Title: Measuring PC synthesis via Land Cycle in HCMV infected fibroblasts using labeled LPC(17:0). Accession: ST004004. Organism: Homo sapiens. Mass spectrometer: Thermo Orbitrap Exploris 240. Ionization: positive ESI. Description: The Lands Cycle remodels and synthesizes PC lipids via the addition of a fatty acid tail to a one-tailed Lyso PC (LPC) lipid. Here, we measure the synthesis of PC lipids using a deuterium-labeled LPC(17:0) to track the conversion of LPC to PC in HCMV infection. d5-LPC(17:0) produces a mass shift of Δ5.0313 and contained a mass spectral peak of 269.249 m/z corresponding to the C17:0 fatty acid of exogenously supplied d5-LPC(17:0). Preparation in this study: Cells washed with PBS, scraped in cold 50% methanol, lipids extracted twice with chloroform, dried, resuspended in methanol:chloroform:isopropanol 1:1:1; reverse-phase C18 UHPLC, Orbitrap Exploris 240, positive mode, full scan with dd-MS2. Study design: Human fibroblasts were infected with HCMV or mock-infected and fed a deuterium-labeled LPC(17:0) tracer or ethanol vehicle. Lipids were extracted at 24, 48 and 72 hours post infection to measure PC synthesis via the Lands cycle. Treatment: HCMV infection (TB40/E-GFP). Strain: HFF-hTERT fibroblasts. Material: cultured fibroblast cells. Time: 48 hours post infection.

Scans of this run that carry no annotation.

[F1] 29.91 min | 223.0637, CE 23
62.968 16
77.967 13
143.910 14
206.110 14
223.064 100

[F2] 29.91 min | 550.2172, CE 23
59.185 84
64.646 100
66.633 87
69.338 86
78.791 81
79.557 91
117.496 89
131.555 78
164.735 87
364.007 76

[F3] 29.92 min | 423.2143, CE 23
90.048 7
153.941 7
276.338 9
348.112 7
411.089 7
419.843 7
423.215 100

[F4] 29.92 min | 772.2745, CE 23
80.948 100
104.924 61
130.171 58
231.124 67
295.103 69
370.170 58
633.292 51

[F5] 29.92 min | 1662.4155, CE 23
157.797 76
171.172 79
191.660 99
274.549 100
390.560 77
418.145 83
586.350 81
663.739 77
754.747 80
1011.422 89

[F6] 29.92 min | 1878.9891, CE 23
170.564 91
185.210 91
210.719 90
261.284 96
488.486 99
829.202 90
1011.656 92
1116.971 100
1216.813 97
1490.838 97

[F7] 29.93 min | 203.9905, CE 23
54.044 10
203.990 100

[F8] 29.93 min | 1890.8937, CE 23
163.493 87
175.436 88
212.165 78
292.465 73
369.050 79
469.476 85
600.168 84
645.938 84
1744.840 100
1766.318 96

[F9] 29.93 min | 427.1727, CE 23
55.041 15
64.985 16
66.892 15
66.989 15
96.886 15
119.869 15
190.897 16
257.823 16
371.754 17
427.173 100

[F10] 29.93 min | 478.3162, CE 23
78.904 92
184.995 87
252.127 100
268.285 97
273.166 89
287.893 86
341.265 89

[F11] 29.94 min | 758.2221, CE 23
221.085 13
225.043 12
239.095 25
281.051 41
299.062 100
355.071 47
359.029 41
415.036 35
429.089 73
503.106 63

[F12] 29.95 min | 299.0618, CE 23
105.083 93
116.979 90
138.996 99
225.752 100
272.882 90

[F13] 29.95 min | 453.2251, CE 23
56.086 24
62.031 29
66.996 24
80.960 24
202.066 47
276.077 26
453.225 100

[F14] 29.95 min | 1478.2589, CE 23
173.002 76
243.905 80
558.336 77
588.381 100
794.894 84
802.917 90
1304.994 83

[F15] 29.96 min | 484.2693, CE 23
60.907 52
87.931 48
87.935 50
92.991 53
484.275 100

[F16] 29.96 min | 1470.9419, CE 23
202.089 100
910.699 50
1155.392 53
1205.060 54
1456.786 62

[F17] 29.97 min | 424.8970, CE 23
59.905 88
394.795 100

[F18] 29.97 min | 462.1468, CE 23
50.969 58
57.914 68
67.907 64
100.046 78
202.066 100

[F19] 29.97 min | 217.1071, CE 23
155.071 27
202.089 30
217.107 100

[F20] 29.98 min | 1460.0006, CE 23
239.238 100
445.150 73
464.723 89
699.069 73
1065.839 96

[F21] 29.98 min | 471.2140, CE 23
56.893 17
63.981 16
74.025 22
147.157 18
194.996 16
219.778 16
242.804 17
354.989 16
380.011 18
471.214 100

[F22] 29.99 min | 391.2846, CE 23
131.850 62
202.066 100
209.164 66
299.823 64
309.737 66
345.953 67

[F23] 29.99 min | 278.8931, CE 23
51.073 82
67.012 80
155.052 85
171.896 79
181.966 79
196.928 91
243.080 100

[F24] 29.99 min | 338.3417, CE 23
63.015 47
85.038 39
117.908 38
156.953 43
233.179 42
338.342 100

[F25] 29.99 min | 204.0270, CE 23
202.089 22
204.027 100

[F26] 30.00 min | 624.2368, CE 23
92.034 82
116.987 81
125.044 76
129.893 81
168.085 85
192.015 85
295.102 100
394.321 81
426.881 80
530.315 83
